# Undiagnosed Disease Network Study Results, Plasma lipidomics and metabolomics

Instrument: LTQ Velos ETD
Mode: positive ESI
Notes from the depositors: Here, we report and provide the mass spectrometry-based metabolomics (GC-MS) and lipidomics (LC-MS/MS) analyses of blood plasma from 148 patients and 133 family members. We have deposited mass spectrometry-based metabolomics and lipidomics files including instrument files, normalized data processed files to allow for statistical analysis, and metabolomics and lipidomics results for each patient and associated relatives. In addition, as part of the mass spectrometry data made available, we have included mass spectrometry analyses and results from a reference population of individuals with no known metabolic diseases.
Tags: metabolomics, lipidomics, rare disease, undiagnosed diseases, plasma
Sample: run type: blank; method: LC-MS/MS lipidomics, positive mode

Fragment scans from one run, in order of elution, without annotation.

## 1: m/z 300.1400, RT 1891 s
116.0876 53
166.1670 90
185.1697 209
196.1603 132
200.0712 344
203.1089 99
231.0813 94
240.0030 80
241.0025 765
281.6901 251
282.3481 606
283.2609 999

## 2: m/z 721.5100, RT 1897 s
123.0418 502
230.1416 292
267.7241 227
276.1762 263
357.1489 501
371.1607 668
405.2006 264
469.1904 346
536.5739 242
537.9918 272
595.3348 999

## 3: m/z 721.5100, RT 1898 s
215.1187 116
283.2104 108
371.2743 149
385.2140 110
387.2457 184
469.1232 208
501.0795 110
537.6081 172
551.3756 157
565.2430 111
581.3117 120
585.3025 282
586.1410 198
591.4379 396
595.2626 983
601.4850 125
605.0101 169
632.6853 112
636.3734 379
637.1259 183
640.3932 112
643.5575 143
658.3681 229
660.5790 249
661.5402 999
663.1299 504
664.0831 205
678.3279 107
685.0715 129
686.6732 141
694.6410 135
702.6968 501
703.5652 719
704.5282 434
706.2312 147
711.3504 110

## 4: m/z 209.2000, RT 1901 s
139.0607 127
148.9984 999
167.0545 540
182.1491 123
189.9790 38
190.9953 879

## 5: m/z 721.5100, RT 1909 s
387.1010 139
397.3017 146
437.2682 84
441.7357 112
443.2901 134
464.3455 81
469.1389 89
489.3067 113
501.1068 94
528.1308 120
531.3787 114
535.1627 94
547.2458 134
577.4254 165
585.0945 257
585.9459 249
591.2376 119
595.3143 600
601.6010 115
603.7222 100
625.5565 151
636.2466 630
637.0681 146
647.4531 87
661.3611 999
663.2621 314
664.2713 170
674.7590 104
685.5262 235
686.5260 123
691.5927 114
701.2637 90
702.5789 198
703.4254 637
704.4614 297
712.5370 102

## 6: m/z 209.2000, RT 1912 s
139.0082 115
148.9661 999
166.9735 465
182.1715 115
190.9812 882

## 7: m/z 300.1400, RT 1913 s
59.0846 117
88.0230 134
89.0905 84
173.0097 41
176.9973 41
185.9265 95
199.0007 45
225.9979 120
229.1287 34
245.2388 61
247.0815 31
258.1859 74
258.9811 53
282.2144 144
283.2018 999

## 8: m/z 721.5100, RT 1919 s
184.0750 299
190.8558 312
200.8792 272
228.7855 254
253.3188 335
271.1191 302
357.1504 571
371.1624 999
372.1625 657
373.1677 326
385.1771 505
387.1399 302
407.4892 272
447.9103 325
469.1979 632
497.5329 264
595.3366 804
600.7226 276
701.8173 303

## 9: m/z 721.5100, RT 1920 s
308.0933 142
321.2495 166
363.1616 165
371.1553 183
373.2216 112
443.2300 159
459.3282 116
465.4083 192
469.1407 132
479.2783 128
537.4857 130
585.2850 264
586.1663 302
588.2767 128
589.5742 112
591.3281 245
595.3279 807
601.3316 118
602.4600 150
607.3429 143
621.3936 159
633.5020 254
636.2640 777
644.5102 138
659.4427 147
660.8232 234
661.6214 786
663.2383 796
665.4025 113
675.2740 187
677.6605 140
685.5007 224
686.6260 118
702.6367 575
703.4915 999
704.5296 458

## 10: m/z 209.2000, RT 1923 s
139.0166 149
148.9662 999
166.9521 570
182.1577 188
189.1746 32
190.9625 908

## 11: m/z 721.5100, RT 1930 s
343.0997 182
385.1960 118
387.1606 147
443.1595 255
469.2164 199
489.3663 131
500.1337 114
509.4828 142
533.3939 169
547.3431 128
563.2053 141
573.5716 121
575.3401 132
577.4945 123
585.1430 340
586.0156 277
589.4238 148
591.6248 141
595.4110 753
596.5140 157
605.5142 152
607.1690 199
617.3450 150
627.4937 165
632.8138 117
636.3473 788
637.1008 302
661.3361 891
662.5694 211
663.5815 363
666.9407 134
685.4940 156
686.4962 143
702.5825 410
703.5050 999
704.5181 498

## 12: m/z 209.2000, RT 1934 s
139.0366 129
148.9580 999
166.9640 494
182.1832 150
190.9963 851

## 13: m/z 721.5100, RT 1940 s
185.9969 228
246.0442 247
285.0463 250
286.0985 224
357.1477 397
371.1631 897
437.1493 246
465.5625 266
469.1966 367
504.7718 229
595.3380 999
661.4303 355

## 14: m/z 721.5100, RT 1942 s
371.2254 96
373.3181 109
387.2188 223
397.3274 142
465.1050 159
469.3403 162
477.4142 137
503.8348 108
521.5016 119
531.3046 167
533.0494 129
533.9482 97
549.4446 122
565.3737 105
585.2782 134
588.4614 108
591.3943 198
594.5762 109
595.4246 650
604.5912 111
615.8801 137
633.5912 157
636.4004 596
637.2888 486
658.2473 100
661.3961 769
662.5609 174
663.4689 464
674.3783 119
675.5693 223
677.5913 197
685.4712 323
702.6391 245
703.5497 999
704.5826 377
713.6282 95

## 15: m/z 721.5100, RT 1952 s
371.3022 161
377.4180 132
383.2628 131
421.1812 108
443.1693 117
463.2733 142
489.3505 105
517.3932 114
533.2440 168
561.1736 148
585.1662 284
586.0067 213
591.2096 116
595.2714 999
605.3784 179
607.5831 129
615.3654 124
623.5210 106
632.7791 140
633.4938 256
636.1908 691
637.2414 212
639.1348 149
647.2537 216
660.8864 312
661.6279 597
662.6804 139
663.5103 454
664.3356 165
676.4742 160
677.5870 139
685.4337 277
694.6480 151
702.6021 226
703.7407 913
704.5971 256

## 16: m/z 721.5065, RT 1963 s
107.9680 360
117.0937 235
123.0417 401
192.1476 247
192.9556 240
354.0312 279
357.1494 421
371.1625 999
372.1662 613
373.1674 250
381.0503 244
398.0537 276
437.5066 261
455.9931 227
469.1984 459
550.1879 290
594.4890 233
595.3386 768
603.4125 253
622.2603 255
694.0640 290

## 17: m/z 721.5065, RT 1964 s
255.1515 207
283.3245 166
371.1445 185
373.1792 137
387.1746 211
425.1702 225
443.0745 157
465.1992 133
469.0941 228
495.1527 160
531.2401 200
533.2235 164
549.3871 138
585.0876 333
585.9742 151
589.2831 138
591.4235 301
593.3344 133
595.2743 999
603.1044 224
607.2548 189
608.2029 175
633.5422 131
636.2484 832
637.2149 406
647.4280 220
661.2290 927
661.8524 236
662.9739 533
664.1140 179
675.3266 187
679.4597 164
685.1385 217
702.8051 392
703.6309 640
704.5347 416

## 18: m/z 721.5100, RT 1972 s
103.9060 232
104.9936 217
123.8912 216
141.8419 237
181.0818 244
194.9810 218
195.0974 268
308.2757 200
357.1437 530
371.1626 668
443.1519 208
464.3961 277
469.2022 376
566.5280 229
595.3354 999
597.2004 275
641.9000 231
698.3195 283

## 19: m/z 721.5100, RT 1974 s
369.0905 165
371.1982 153
372.1848 107
379.1742 118
387.1411 109
441.2526 106
442.7375 259
443.3490 150
483.2714 106
499.4691 113
533.3515 140
547.5181 158
552.5415 103
573.5521 143
580.2330 117
584.9987 223
585.9264 243
588.7585 100
589.6050 121
595.3194 778
633.0007 101
636.2775 734
637.0222 244
639.2026 221
647.1760 285
653.3156 110
661.2301 999
662.5267 165
663.5557 345
676.4229 117
677.4633 100
685.6666 167
694.5453 99
702.6656 353
703.5911 695
704.4572 507

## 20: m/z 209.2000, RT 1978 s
139.0358 131
148.9598 999
166.9830 533
182.2339 146
190.9608 830

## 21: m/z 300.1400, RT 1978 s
106.0292 79
166.1570 164
211.1117 167
212.1054 170
237.0766 278
240.1754 273
241.1888 92
256.2665 219
258.1873 45
283.1293 999

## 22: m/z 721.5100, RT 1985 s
101.9808 275
113.1225 243
118.0004 279
161.1424 284
205.0539 245
262.8913 247
283.3312 262
288.9698 290
357.1501 866
371.1623 999
372.1633 521
373.1169 290
403.2076 245
469.2008 401
527.7620 280
595.3338 596

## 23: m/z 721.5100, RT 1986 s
271.1316 188
373.0677 129
387.1908 197
435.3711 137
442.2484 141
443.2345 191
451.2891 150
465.1453 165
469.1923 171
517.4828 110
521.3829 115
533.2865 142
563.4550 192
573.4430 133
574.7248 114
581.7550 120
584.9138 132
585.7562 348
589.6974 134
591.3105 246
595.3301 777
601.4452 148
607.1296 115
619.3818 129
621.3876 119
636.2777 663
659.2590 159
660.8023 315
661.5574 813
662.6641 192
663.5946 587
679.2272 160
685.1671 133
702.5641 251
703.5442 999
704.4067 553

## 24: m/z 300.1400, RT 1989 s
116.1040 75
125.1086 645
169.1979 56
182.0164 75
202.1355 129
215.1976 373
240.1438 303
241.1337 119
242.1544 104
258.2954 149
264.2504 105
265.1148 673
282.1354 164
283.2221 999

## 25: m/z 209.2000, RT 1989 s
139.1357 118
148.9882 999
153.0341 30
166.9674 533
190.9863 865

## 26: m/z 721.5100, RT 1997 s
363.2362 113
387.1228 86
417.1868 112
442.4410 87
469.0522 180
495.2878 144
513.5746 92
517.3593 106
527.3251 87
533.2292 230
561.4824 173
578.4374 86
585.2136 214
585.9442 96
591.3445 198
595.2467 503
605.2571 110
632.6144 112
635.5891 162
636.2826 556
637.1553 123
639.3024 91
640.1973 97
647.2598 181
649.7495 116
661.4116 999
662.3898 138
663.2713 253
675.4814 136
676.4547 94
683.2189 89
685.4667 178
694.4033 124
702.6175 196
703.6248 875
704.5477 354

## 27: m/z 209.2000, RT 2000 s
139.0954 143
149.0493 999
153.1705 31
167.0008 508
189.8891 49
191.0329 796

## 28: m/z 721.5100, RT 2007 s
342.1758 289
357.1465 749
371.1630 999
372.1666 400
379.1985 284
387.1379 383
428.3810 291
473.0826 279
487.2148 260
523.2996 251
595.3350 988
621.2181 359
639.4626 290

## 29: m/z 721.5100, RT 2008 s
373.0685 186
397.3069 158
422.9326 152
433.3170 133
467.2579 138
469.2384 183
477.2013 172
483.3198 153
489.4009 179
520.7310 162
531.3621 202
533.3093 167
578.5259 139
585.1426 289
585.9647 230
589.3577 149
591.2362 367
595.2359 999
633.3907 193
635.0317 184
636.3652 720
637.1161 226
639.1371 171
643.2546 196
647.1916 159
661.2470 877
662.1235 163
663.4047 521
677.3033 178
679.1199 168
684.6509 169
685.4602 317
686.5956 165
702.7787 810
703.5662 799
704.5438 464

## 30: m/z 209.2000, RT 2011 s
100.1203 44
139.1301 119
148.9540 977
166.9529 539
182.1889 128
190.9806 999

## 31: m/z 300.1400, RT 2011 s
81.0922 595
96.8688 158
114.0564 62
137.1256 142
158.9539 132
182.0160 119
193.0859 984
241.1746 140
258.9718 165
264.0791 61
282.2534 999
283.0710 679
297.0567 193

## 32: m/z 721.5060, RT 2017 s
101.8796 234
122.9383 236
197.0800 390
255.7953 326
267.1799 272
343.1292 262
352.8329 235
357.1475 503
371.1637 999
372.1672 312
407.9802 229
420.7618 292
469.1992 416
524.0048 301
545.8594 231
595.3358 593
615.8143 267
688.8271 307

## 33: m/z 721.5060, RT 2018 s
253.2463 159
373.1497 153
387.1877 121
441.7123 127
464.3665 115
469.2778 136
493.4215 192
531.5714 150
533.4471 285
547.1682 180
560.3736 118
585.1609 451
586.1365 239
591.3277 138
595.3470 611
603.7220 121
605.0673 186
607.3761 171
615.2269 111
618.8204 157
627.4747 131
636.3774 401
647.5037 176
658.5966 131
661.3429 753
662.2361 192
663.2841 416
675.5370 162
677.4891 166
685.3688 277
686.2193 157
694.5450 225
700.8426 113
702.5334 499
703.6214 999
704.6282 296

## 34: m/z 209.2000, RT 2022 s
139.0782 113
148.9462 956
166.9198 529
167.8398 31
182.1672 147
190.9700 999

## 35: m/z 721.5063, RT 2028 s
123.0415 272
127.0389 218
136.9016 179
137.0578 284
195.0968 229
200.0057 220
210.9986 259
255.0466 222
357.1479 463
368.6964 238
371.1618 999
469.1957 608
485.7389 206
487.4885 193
558.1683 215
595.3332 696
605.3396 288
634.9446 308
642.2733 245
645.2209 216
650.9736 253

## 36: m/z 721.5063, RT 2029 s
326.3381 109
371.1252 135
387.1324 242
407.3115 120
408.3491 95
419.2281 113
435.6835 105
441.3526 116
443.2175 133
469.2875 185
563.4095 96
573.3599 92
577.6824 106
580.3318 93
585.2379 398
591.2530 360
595.3489 822
603.2411 211
605.2489 98
630.4316 157
633.4196 151
635.3372 109
636.4957 825
637.2801 134
646.4237 102
659.3131 290
660.4145 126
661.5023 987
662.4294 146
663.3445 528
679.7231 105
685.4623 341
694.6173 120
702.6689 500
703.6255 999
704.5101 234

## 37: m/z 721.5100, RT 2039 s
101.0560 275
166.1451 243
177.0453 286
181.0845 481
211.0960 301
313.0941 240
328.0260 245
357.1483 532
371.1642 731
418.8091 245
452.4788 273
469.1910 529
584.1365 256
595.3361 999
681.5175 259

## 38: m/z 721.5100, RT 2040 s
269.1302 103
283.1440 145
371.1847 139
433.3307 104
442.3765 112
443.0690 172
487.3448 114
519.4227 97
533.3116 105
585.1257 392
585.9949 133
591.3460 294
595.3323 534
605.0325 169
626.4998 95
631.4216 111
632.9823 157
636.3024 448
637.1412 174
647.4218 115
658.2886 132
661.4557 999
662.9794 221
663.6768 173
667.6735 98
675.4219 145
677.5526 102
678.8817 105
683.0806 116
685.0665 216
685.6730 98
686.6893 113
702.6638 366
703.7899 790
704.6638 230
712.2576 130
